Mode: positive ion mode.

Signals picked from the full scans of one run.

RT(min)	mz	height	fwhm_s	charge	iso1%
15.99	432.361	9.1e1	7	-	-
15.99	691.691	7.8e1	6	-	-
15.99	706.721	6.3e1	5	-	-
15.99	418.356	5.6e1	7	-	-
16.00	688.667	1.6e2	31	-	-
16.00	686.663	1.4e2	5	-	-
16.00	427.390	1.2e2	5	-	-
16.00	440.430	1.1e2	10	-	-
16.00	394.349	9.2e1	34	-	-
16.00	392.319	8.6e1	2	-	-
16.00	471.470	8.1e1	7	-	-
16.00	685.642	7.4e1	4	-	-
16.00	395.229	5.5e1	12	-	-
16.01	488.422	1.9e2	26	-	-
16.01	453.414	1.9e2	35	-	-
16.01	583.598	1.8e2	16	-	-
16.01	684.618	1.7e2	7	-	-
16.01	615.568	1.7e2	4	-	-
16.01	557.476	1.6e2	3	-	-
16.01	515.432	1.5e2	6	-	-
16.01	528.552	1.4e2	40	-	-
16.01	363.278	1.3e2	12	-	-
16.01	599.531	1.3e2	5	-	-
16.01	710.652	8.1e1	3	-	-
16.01	663.474	6.7e1	9	-	-
16.01	675.550	6.1e1	5	-	-
16.01	387.283	5.8e1	5	-	-
16.01	730.721	5.6e1	6	-	-
16.01	443.439	4.7e1	3	-	-
16.02	670.611	1.9e2	7	-	-
16.02	712.640	1.1e2	3	-	-
16.02	458.371	9.2e1	10	-	-
16.02	349.286	7.1e1	6	-	-
16.02	730.560	4.7e1	4	-	-
16.02	543.467	1.6e2	16	-	-
16.02	353.294	1.3e2	34	-	-
16.02	409.360	1.2e2	11	-	-
16.02	641.578	1.2e2	4	-	-
16.02	186.987	8.9e1	13	-	-
16.02	375.279	8.5e1	37	-	-
16.02	368.320	7.9e1	13	-	-
16.02	382.341	7.4e1	7	-	-
16.02	539.419	7.0e1	4	-	-
16.02	458.470	6.8e1	13	-	-
16.02	557.597	6.1e1	10	-	-
16.02	674.523	5.4e1	6	-	-
16.02	732.720	4.3e1	4	-	-
16.03	654.601	1.8e2	16	-	-
16.03	611.631	1.5e2	17	-	-
16.03	411.370	1.4e2	28	-	-
16.03	282.283	9.7e1	3	-	-
16.03	724.669	7.5e1	8	-	-
16.03	667.690	6.3e1	3	-	-
16.04	448.391	1.9e2	102	-	-
16.04	686.655	1.7e2	20	1	45
16.04	460.385	1.4e2	9	-	-
16.04	675.659	1.1e2	23	-	-
16.04	384.364	6.4e1	8	-	-
16.04	341.938	6.4e1	15	-	-
16.04	418.346	6.1e1	3	-	-
16.04	430.441	3.9e1	7	-	-
16.05	415.313	9.0e1	6	-	-
16.05	407.338	8.5e1	6	-	-
16.05	406.351	7.3e1	7	-	-
16.05	369.327	5.4e1	8	-	-
16.06	427.397	1.4e2	10	-	-
16.06	570.601	1.1e2	31	-	-
16.06	692.682	1.1e2	4	-	-
16.06	673.643	1.0e2	26	-	-
16.06	429.331	8.2e1	10	-	-
16.06	403.311	6.5e1	3	-	-
16.06	667.552	6.2e1	4	-	-
16.06	284.919	6.0e1	15	-	-
16.06	457.467	5.7e1	7	-	-
16.07	459.369	1.7e2	24	-	-
16.07	645.607	1.6e2	8	-	-
16.07	422.377	1.5e2	41	-	-
16.07	690.676	1.4e2	9	-	-
16.07	657.607	1.2e2	6	-	-
16.07	541.442	1.2e2	16	-	-
16.07	486.402	1.1e2	16	-	-
16.07	394.346	9.7e1	5	-	-
16.07	383.343	5.8e1	4	-	-
16.08	652.667	1.7e2	17	-	-
16.08	425.379	1.6e2	15	-	-
16.08	377.298	1.3e2	5	-	-
16.08	514.444	1.3e2	4	-	-
16.08	671.625	9.9e1	5	-	-
16.08	611.519	8.9e1	8	-	-
16.08	357.266	8.4e1	4	-	-
16.08	141.001	8.1e1	21	-	-
16.08	718.711	6.4e1	6	-	-
16.08	688.526	6.3e1	6	-	-
16.08	543.570	5.7e1	5	-	-
16.08	404.327	5.4e1	15	-	-
16.08	717.565	5.0e1	4	-	-
16.08	744.730	4.6e1	5	-	-
16.08	243.894	4.1e1	3	-	-
16.08	633.607	2.0e2	4	-	-
16.08	629.577	1.6e2	16	-	-
16.08	409.359	1.2e2	44	-	-
16.08	367.313	1.1e2	5	-	-
16.08	625.652	1.1e2	5	-	-
16.08	714.669	1.1e2	5	-	-
16.08	665.677	9.6e1	11	-	-
16.08	689.686	8.2e1	5	-	-
16.08	349.283	6.8e1	3	-	-
16.08	728.701	6.0e1	7	-	-
16.08	273.172	5.6e1	17	-	-
16.09	587.530	1.9e2	14	-	-
16.09	599.531	1.3e2	4	-	-
16.09	499.396	1.2e2	5	-	-
16.09	412.387	1.2e2	19	-	-
16.09	540.443	1.1e2	13	-	-
16.09	443.351	9.9e1	4	-	-
16.09	395.344	7.4e1	13	-	-
16.09	405.330	7.0e1	9	-	-
16.09	291.257	5.2e1	13	-	-
16.10	473.383	1.7e2	20	-	-
16.10	527.540	1.6e2	32	-	-
16.10	556.582	1.6e2	22	-	-
16.10	471.370	1.0e2	26	-	-
16.10	419.333	1.0e2	7	-	-
16.10	703.547	9.2e1	5	-	-
16.10	864.669	5.3e1	5	-	-
16.10	681.711	4.5e1	5	-	-
16.11	391.298	1.8e2	6	-	-
16.11	557.482	1.5e2	6	-	-
16.11	500.520	1.3e2	28	-	-
16.11	419.337	1.1e2	23	-	-
16.11	380.331	1.0e2	22	-	-
16.11	354.299	9.5e1	4	-	-
16.11	597.496	7.9e1	5	-	-
16.11	364.285	4.0e1	3	-	-
16.12	657.589	1.3e2	8	-	-
16.12	408.364	1.2e2	45	-	-
16.12	355.305	1.1e2	56	-	-
16.12	696.648	1.1e2	6	-	-
16.12	652.567	9.2e1	5	-	-
16.12	441.421	9.2e1	7	-	-
16.12	685.649	6.6e1	8	-	-
16.12	390.306	5.0e1	14	-	-
16.12	708.729	4.9e1	4	-	-
16.12	356.311	4.4e1	3	-	-
16.13	435.372	2.0e2	104	-	-
16.13	514.435	1.6e2	15	-	-
16.13	421.357	1.6e2	47	-	-
16.13	439.399	1.5e2	24	-	-
16.13	460.390	1.4e2	9	-	-
16.13	702.556	1.4e2	14	-	-
16.13	455.439	1.1e2	3	-	-
16.13	671.617	1.1e2	6	-	-
16.13	407.348	8.6e1	7	-	-
16.13	746.579	8.3e1	5	-	-
16.13	413.279	5.7e1	6	-	-
16.13	343.304	5.5e1	3	-	-
16.13	533.368	5.2e1	7	-	-
16.13	339.275	4.7e1	7	-	-
16.13	707.488	4.3e1	4	-	-
16.13	410.365	1.9e2	62	-	-
16.13	637.645	1.8e2	40	-	-
16.13	422.381	1.4e2	5	-	-
16.13	335.283	1.3e2	39	-	-
16.13	394.342	1.1e2	3	-	-
16.13	665.672	1.0e2	14	-	-
16.13	714.679	8.9e1	3	-	-
16.13	754.673	5.7e1	4	-	-
16.13	701.543	4.2e1	3	-	-
16.14	698.629	1.6e2	14	-	-
16.14	678.684	1.5e2	8	-	-
16.14	357.270	1.0e2	5	-	-
16.14	675.667	9.8e1	7	-	-
16.14	575.421	9.1e1	4	-	-
16.14	716.552	8.6e1	5	-	-
16.14	444.363	6.6e1	3	-	-
16.15	445.344	1.9e2	33	-	-
16.15	465.341	1.8e2	7	-	-
16.15	574.426	1.7e2	3	-	-
16.15	453.418	1.6e2	7	-	-
16.15	597.613	1.6e2	29	-	-
16.15	686.530	1.5e2	16	-	-
16.15	573.524	1.5e2	13	-	-
16.15	500.424	1.5e2	7	-	-
16.15	684.640	1.4e2	4	-	-
16.15	661.648	1.3e2	3	-	-
16.15	641.582	1.2e2	9	-	-
16.15	366.320	1.1e2	7	-	-
16.15	639.664	1.1e2	4	-	-
16.15	432.362	8.0e1	9	-	-
16.15	338.343	7.5e1	3	-	-
16.15	371.301	7.4e1	4	-	-
16.15	471.481	7.1e1	9	-	-
16.15	691.697	6.8e1	6	-	-
16.15	660.488	6.5e1	5	-	-
16.15	384.359	5.4e1	11	-	-
16.15	515.541	4.8e1	6	-	-
16.16	629.583	1.3e2	3	-	-
16.16	486.413	1.2e2	5	-	-
16.16	702.692	9.8e1	8	-	-
16.16	417.329	7.0e1	6	-	-
